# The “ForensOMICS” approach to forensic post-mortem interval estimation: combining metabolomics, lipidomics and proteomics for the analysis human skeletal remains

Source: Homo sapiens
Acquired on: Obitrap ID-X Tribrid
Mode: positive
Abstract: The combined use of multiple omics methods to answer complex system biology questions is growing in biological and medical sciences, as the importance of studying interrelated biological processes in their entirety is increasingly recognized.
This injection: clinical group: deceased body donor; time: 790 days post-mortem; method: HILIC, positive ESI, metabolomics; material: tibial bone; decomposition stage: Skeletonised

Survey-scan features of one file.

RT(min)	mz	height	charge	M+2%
9.21	391.1967	1.3e5	-	-
9.21	769.5449	1.2e5	-	-
9.21	421.2169	1.2e5	-	-
9.21	313.1864	1.1e5	-	-
9.21	759.3383	9.5e4	1	-
9.21	465.2434	9.2e4	-	-
9.21	641.3601	7.4e4	-	-
9.21	498.3029	7.3e4	-	-
9.21	631.3163	7.0e4	-	-
9.21	471.2558	6.9e4	-	-
9.21	633.3289	6.7e4	2	-
9.21	400.1826	6.7e4	-	-
9.21	528.2404	6.6e4	-	-
9.21	361.2079	6.4e4	-	-
9.21	425.2027	6.4e4	-	-
9.22	444.2448	1.0e5	-	-
9.22	182.0808	9.7e4	-	-
9.22	188.1390	6.9e4	-	-
9.23	267.0382	7.6e4	-	-
9.25	289.0202	6.4e4	-	-
9.26	400.2189	2.9e5	1	-
9.26	130.1588	2.8e5	-	-
9.26	324.1638	2.7e5	1	-
9.26	336.1637	2.6e5	1	-
9.26	325.9666	2.3e5	1	-
9.26	440.0584	2.0e5	1	-
9.26	314.1817	2.0e5	-	-
9.26	432.2215	1.9e5	-	-
9.26	479.1856	1.8e5	1	-
9.26	411.2351	1.7e5	-	-
9.26	703.5062	1.7e5	1	-
9.26	282.0028	1.5e5	-	-
9.26	418.0767	1.5e5	1	-
9.26	388.2191	1.5e5	-	-
9.26	365.1797	1.4e5	-	-
9.26	681.9947	1.3e5	2	-
9.26	370.2182	1.3e5	-	-
9.26	117.1383	1.2e5	-	-
9.26	353.1430	1.1e5	-	-
9.26	443.2608	1.1e5	-	-
9.26	393.9545	1.1e5	-	-
9.26	375.1639	1.0e5	-	-
9.26	410.2397	1.0e5	-	-
9.26	550.2227	9.2e4	-	-
9.26	394.2060	9.1e4	-	-
9.26	595.2822	9.0e4	-	-
9.26	795.3597	8.8e4	2	-
9.26	285.1916	8.4e4	-	-
9.26	303.9847	8.4e4	-	-
9.26	300.2018	8.3e4	-	-
9.26	372.2240	8.3e4	-	-
9.26	791.5585	8.2e4	-	-
9.26	407.1557	7.0e4	-	-
9.26	857.5977	6.8e4	-	-
9.26	457.2040	6.7e4	-	-
9.26	583.3302	6.7e4	-	-
9.26	285.0109	6.7e4	-	-
9.26	287.1709	6.7e4	-	-
9.26	541.2982	6.4e4	-	-
9.26	306.9929	6.3e4	-	-
9.27	126.0547	2.4e5	-	-
9.27	357.0079	8.0e4	-	-
9.29	456.2452	1.3e5	-	-
9.29	607.3170	7.2e4	-	-
9.30	411.1874	1.6e5	1	-
9.30	357.2132	9.0e4	-	-
9.30	610.2823	7.8e4	1	-
9.30	246.1444	7.7e4	-	-
9.30	268.1264	6.6e4	-	-
9.31	657.2985	8.1e4	1	-
9.32	577.3052	8.3e4	1	-
9.32	600.3345	7.9e4	1	-
9.32	441.2455	7.5e4	-	-
9.32	626.3503	7.3e4	-	-
9.32	555.3238	6.8e4	-	-
9.32	196.1054	6.4e4	-	-
9.33	463.2276	1.6e5	-	-
9.33	492.2538	7.7e4	1	-
9.33	548.2798	6.9e4	-	-
9.35	407.2013	1.2e5	-	-
9.35	317.1814	8.7e4	-	-
9.35	385.2197	8.6e4	-	-
9.35	576.2764	7.6e4	-	-
9.35	385.2079	7.2e4	-	-
9.36	245.1491	3.2e5	1	-
9.36	213.1230	3.0e5	-	-
9.36	513.2295	2.2e5	1	-
9.36	627.3458	1.4e5	1	-
9.36	653.3609	9.4e4	-	-
9.36	309.1530	8.4e4	-	-
9.36	244.1110	7.6e4	-	-
9.36	523.2501	7.2e4	1	-
9.37	126.0547	2.4e5	-	-
9.37	524.2931	1.3e5	1	23
9.37	304.1320	1.0e5	-	-
9.37	535.2115	7.9e4	-	-
9.37	366.1751	6.9e4	-	-
9.40	529.2973	2.1e5	1	-
9.40	426.2346	1.7e5	-	-
9.40	498.2757	1.1e5	-	-
9.40	519.2530	9.0e4	-	-
9.40	430.2292	8.5e4	-	-
9.40	499.2856	7.6e4	-	-
9.40	501.2666	6.6e4	-	-
9.41	464.1748	2.1e5	1	-
9.41	238.1158	2.0e5	-	-
9.41	487.2508	9.6e4	1	-
9.41	351.1637	7.5e4	-	-
9.41	486.1578	6.8e4	-	-
9.41	216.1339	6.5e4	-	-
9.42	575.2903	1.2e5	1	-
9.42	639.3456	8.1e4	-	-
9.43	414.2346	1.2e5	1	-
9.44	335.2185	2.6e5	1	-
9.44	194.0897	1.6e5	-	-
9.44	228.1339	1.4e5	-	-
9.44	472.2762	1.1e5	-	-
9.44	172.1078	9.4e4	-	-
9.45	350.1796	1.7e5	-	-
9.45	605.3011	8.3e4	-	-
9.45	291.1423	6.8e4	-	-
9.46	286.1869	3.0e5	1	-
9.46	400.2190	2.7e5	1	-
9.46	174.1234	2.6e5	-	-
9.46	267.1424	2.6e5	-	-
9.46	130.1588	2.4e5	-	-
9.46	245.1604	1.8e5	-	-
9.46	328.1971	1.2e5	-	-
9.46	561.2269	1.2e5	1	-
9.46	770.0466	1.1e5	-	-
9.46	534.2644	9.9e4	1	-
9.46	244.2128	9.3e4	-	-
9.46	290.1705	8.6e4	-	-
9.46	269.1603	7.7e4	-	-
9.46	724.3976	7.6e4	1	-
9.46	496.2762	7.5e4	-	-
9.46	557.4120	7.0e4	-	-
9.46	498.2302	7.0e4	-	-
9.46	577.2693	7.0e4	-	-
9.46	196.1053	6.9e4	-	-
9.46	583.3191	6.4e4	-	-
9.48	542.2921	2.4e5	1	-
9.48	242.1495	9.5e4	-	-
9.48	520.2118	8.8e4	-	-
9.48	422.2011	8.7e4	-	-
9.48	202.1183	8.1e4	-	-
9.48	594.3238	6.7e4	-	-
9.48	224.1003	6.6e4	-	-
9.49	173.4593	1.8e5	-	-
9.49	366.1749	1.5e5	-	-
9.49	362.9261	1.2e5	-	-
9.49	216.9222	1.0e5	-	-
9.49	228.2681	6.9e4	-	-
9.49	500.2828	6.6e4	-	-
9.50	356.2038	2.6e5	-	-
9.50	471.2556	2.0e5	1	-
9.50	522.2639	1.9e5	1	-
9.50	427.2408	1.4e5	1	-
9.50	349.8918	9.1e4	-	-
9.50	210.1210	7.0e4	-	-
9.51	272.1600	2.9e5	-	-
9.51	246.1444	1.7e5	-	-
9.51	313.1865	1.4e5	-	-
9.51	505.2013	1.3e5	1	-
9.51	394.2081	1.1e5	1	-
9.51	483.2193	1.0e5	-	-
9.52	335.1684	3.5e5	-	-
9.52	371.2402	1.3e5	-	-
9.52	416.1905	8.3e4	-	-
9.52	268.1264	8.3e4	-	-
9.52	405.1857	8.0e4	-	-
9.52	744.3643	7.2e4	-	-
9.52	392.1914	6.4e4	-	-
9.53	479.1855	7.3e4	-	-
9.54	175.1074	1.7e5	-	-
9.54	288.9214	1.4e5	-	-
9.54	568.3079	9.5e4	-	-
9.54	294.1426	8.5e4	-	-
9.54	294.9383	6.9e4	-	-
9.55	130.1587	2.8e5	-	-
9.55	489.2429	2.3e5	1	-
9.55	118.0859	2.1e5	-	-
9.55	314.1816	1.8e5	1	-
9.55	371.1562	1.8e5	1	-
9.55	463.2275	1.8e5	-	-
9.55	615.4541	1.6e5	-	-
9.55	217.1291	1.3e5	-	-
9.55	617.3011	1.2e5	-	-
9.55	518.2688	1.1e5	1	-
9.55	467.2607	1.1e5	1	-
9.55	593.9424	1.1e5	-	-
9.55	358.2081	1.1e5	-	-
9.55	689.3243	9.7e4	1	-
9.55	165.0631	9.6e4	-	-
9.55	337.1670	9.0e4	-	-
9.55	444.2450	8.9e4	-	-
9.55	769.5453	8.9e4	-	-
9.55	527.9037	8.2e4	-	-
9.55	317.1814	8.1e4	-	-
9.55	733.5170	7.2e4	-	-
9.55	415.2300	7.1e4	-	-
9.55	476.2222	7.0e4	-	-
9.55	652.4107	6.9e4	-	-
9.55	682.4955	6.6e4	-	-
9.55	496.2871	6.5e4	-	-
9.56	258.1307	2.4e5	1	-
9.56	309.1527	1.9e5	-	-
9.56	380.1906	1.6e5	-	-
9.56	227.0997	1.3e5	-	-
9.56	437.2116	9.0e4	-	-
9.57	189.1229	1.0e5	-	-
9.57	451.2274	7.5e4	-	-
9.57	498.9006	6.9e4	-	-
9.57	211.1049	6.7e4	-	-
9.57	260.1599	6.5e4	-	-
9.58	504.2537	1.6e5	1	-
9.58	667.3037	1.1e5	-	-
9.58	374.2034	9.7e4	-	-
9.58	625.2929	6.7e4	1	-
9.58	482.2711	6.6e4	-	-
9.59	158.9638	1.4e5	-	-
9.59	281.9040	1.2e5	-	-
9.59	442.2292	8.7e4	-	-
9.59	647.2752	8.1e4	-	-
9.59	717.3649	7.6e4	1	-
9.59	472.2030	7.5e4	-	-
9.59	598.3195	7.1e4	-	-
9.59	658.3188	7.1e4	-	-
9.60	173.4590	1.6e5	-	-
9.60	430.9134	1.3e5	-	-
9.60	295.1371	1.1e5	-	-
9.60	398.2396	7.9e4	-	-
9.62	468.2084	1.4e5	-	-
9.62	343.1974	8.3e4	-	-
9.63	302.1705	3.3e5	1	-
9.63	243.1447	2.6e5	1	-
9.63	579.2853	2.1e5	-	-
9.63	556.3078	2.0e5	1	-
9.63	373.2083	2.0e5	-	-
9.63	747.5325	1.6e5	-	-
9.63	301.1978	1.6e5	-	-
9.63	303.1657	1.4e5	-	-
9.63	653.3609	1.2e5	1	-
9.63	549.2747	1.2e5	1	-
9.63	445.2405	1.1e5	-	-
9.63	336.1545	1.0e5	-	-
9.63	186.1346	8.8e4	-	-
9.63	441.2972	8.5e4	-	-
9.63	437.2355	8.2e4	-	-
9.63	527.4018	8.0e4	-	-
9.63	132.0652	7.9e4	-	-
9.63	608.3843	7.9e4	-	-
9.63	281.1005	7.5e4	-	-
9.63	571.9296	7.4e4	2	-
9.63	641.2881	7.4e4	1	-
9.63	230.1971	7.2e4	-	-
9.63	115.0863	7.2e4	-	-
9.63	585.3347	6.9e4	-	-
9.63	324.1523	6.9e4	-	-
9.63	486.2669	6.8e4	-	-
9.63	728.3934	6.8e4	-	-
9.63	481.2614	6.7e4	-	-
9.63	738.3405	6.5e4	-	-
9.64	490.2380	3.1e5	1	-
9.64	168.0740	1.3e5	-	-
9.64	279.1423	1.1e5	-	-
9.64	401.2251	7.7e4	-	-
9.65	407.2014	2.7e5	1	-
9.65	468.2563	9.9e4	-	-
9.65	341.1816	8.4e4	-	-
9.66	412.2190	2.4e5	1	-
9.66	300.1661	9.1e4	-	-
9.66	722.3834	8.6e4	1	-
9.66	385.2197	7.7e4	-	-
9.67	421.2170	2.0e5	1	-
9.67	673.2907	1.9e5	1	-
9.67	397.2193	1.5e5	1	-
9.67	651.3088	1.2e5	1	-
9.67	487.2272	9.2e4	-	-
9.68	239.1110	2.3e5	-	-
9.68	399.2354	1.1e5	-	-
9.68	477.2431	1.1e5	-	-
9.69	186.1233	8.8e4	-	-
9.69	455.2611	7.2e4	-	-
9.70	355.1974	2.1e5	-	-
9.70	244.2127	9.3e4	-	-
9.70	386.2035	6.5e4	-	-
9.71	377.1797	2.7e5	-	-
9.71	330.1878	2.1e5	-	-
9.71	625.3300	1.2e5	1	-
9.72	399.2236	2.3e5	1	-
9.72	478.2386	1.9e5	1	-
9.72	350.1797	1.7e5	-	-
9.72	351.1639	1.6e5	1	-
9.72	182.0896	1.6e5	-	-
9.72	427.1819	1.1e5	-	-
9.72	726.0211	1.1e5	-	-
9.72	406.2060	1.0e5	-	-
9.72	309.1528	8.5e4	-	-
9.72	645.4645	8.3e4	2	-
9.72	459.2561	8.0e4	-	-
9.72	712.3725	7.6e4	-	-
9.72	572.3027	7.4e4	-	-
9.72	696.3674	7.0e4	1	-
9.72	456.2571	6.9e4	-	-
9.72	433.2163	6.9e4	-	-
9.73	259.1508	3.3e5	1	-
9.73	418.2059	2.5e5	-	-
9.73	366.1748	2.4e5	1	-
9.73	328.1973	2.1e5	1	-
9.73	230.0953	1.3e5	-	-
9.73	310.1480	1.1e5	-	-
9.73	554.2933	1.0e5	-	-
9.73	329.1814	8.1e4	-	-
9.73	187.1073	7.9e4	-	-
9.73	344.1925	7.7e4	-	-
9.73	587.2902	6.9e4	-	-
9.73	632.3114	6.5e4	-	-
9.73	664.3410	6.4e4	-	-
9.74	602.2534	1.3e5	1	-
9.74	372.2718	8.3e4	-	-
9.74	580.2715	8.0e4	1	-
9.74	553.2973	7.1e4	-	-
9.77	396.2239	3.2e5	1	-
9.77	336.1636	1.3e5	-	-
9.78	315.1657	3.1e5	1	-
9.78	407.2011	2.4e5	-	-
9.78	260.1599	1.2e5	-	-
9.78	173.4586	1.1e5	-	-
9.78	416.2135	8.2e4	-	-
9.78	586.3179	6.9e4	-	-
9.78	385.2195	6.5e4	-	-
9.79	270.1443	1.5e5	-	-
9.79	650.3491	7.2e4	-	-
9.80	132.0765	3.0e5	-	-
9.80	534.2637	2.0e5	1	-
9.80	455.3085	1.7e5	1	-
9.80	581.3141	1.0e5	1	-
9.80	699.3069	7.7e4	-	-
9.80	652.3520	6.4e4	-	-
9.80	401.1664	6.3e4	-	-
9.81	266.1106	2.5e5	1	-
9.81	527.2815	1.1e5	-	-
9.81	442.2409	8.6e4	-	-
9.81	792.0597	6.4e4	-	-
9.82	210.0845	2.9e5	1	-
9.82	468.2562	1.5e5	-	-
9.82	561.2727	1.2e5	1	-
9.82	740.3926	1.1e5	1	-
9.82	374.2034	8.5e4	-	-
9.82	288.0925	8.4e4	-	-
9.82	857.4569	7.4e4	-	-
9.82	539.2928	6.6e4	-	-
9.84	624.3343	9.7e4	-	-
9.84	273.1552	7.9e4	-	-
9.84	599.3143	7.6e4	-	-
9.84	707.3586	7.3e4	2	-
9.84	655.3418	7.1e4	-	-
9.84	349.1830	6.8e4	-	-
9.85	300.1661	2.6e5	1	-
9.85	529.2373	1.1e5	-	-
9.85	507.2553	8.0e4	-	-
9.85	414.2338	6.9e4	-	-
9.85	555.2986	6.7e4	-	-
9.86	295.1372	2.0e5	1	-
9.86	363.1637	1.5e5	-	-
9.86	430.2293	9.1e4	-	-
9.86	301.2342	8.0e4	-	-
9.86	849.4450	7.6e4	1	-
9.86	254.1108	7.2e4	-	-
9.86	654.3462	7.2e4	2	-
9.86	433.2402	6.5e4	-	-
9.86	677.3239	6.5e4	-	-
9.87	392.1907	2.7e5	-	-
9.87	520.2484	2.0e5	1	-
9.87	501.2664	1.8e5	-	-
9.87	463.2274	1.7e5	-	-
9.87	681.4926	1.2e5	-	-
9.87	667.4776	1.0e5	-	-
9.87	337.1477	8.6e4	-	-
9.87	513.2661	8.5e4	1	-
9.87	587.2896	7.6e4	-	-
9.87	550.2591	7.6e4	-	-
9.87	477.2429	7.5e4	-	-
9.87	620.3136	7.3e4	-	-
9.87	644.3456	7.1e4	2	-
9.87	652.2928	7.1e4	-	-
9.87	448.2180	6.7e4	-	-
9.88	467.2608	1.7e5	-	-
9.88	253.1267	8.3e4	-	-
9.88	498.2668	8.3e4	-	-
9.88	528.2781	6.4e4	-	-
9.89	239.1110	2.7e5	-	-
9.89	173.4602	2.4e5	-	-
9.89	393.1860	2.3e5	1	-
9.89	336.1637	2.0e5	-	-
9.89	351.1654	1.1e5	-	-
9.89	371.2040	1.0e5	-	-
9.89	187.0507	8.8e4	-	-
9.89	441.2452	8.7e4	-	-
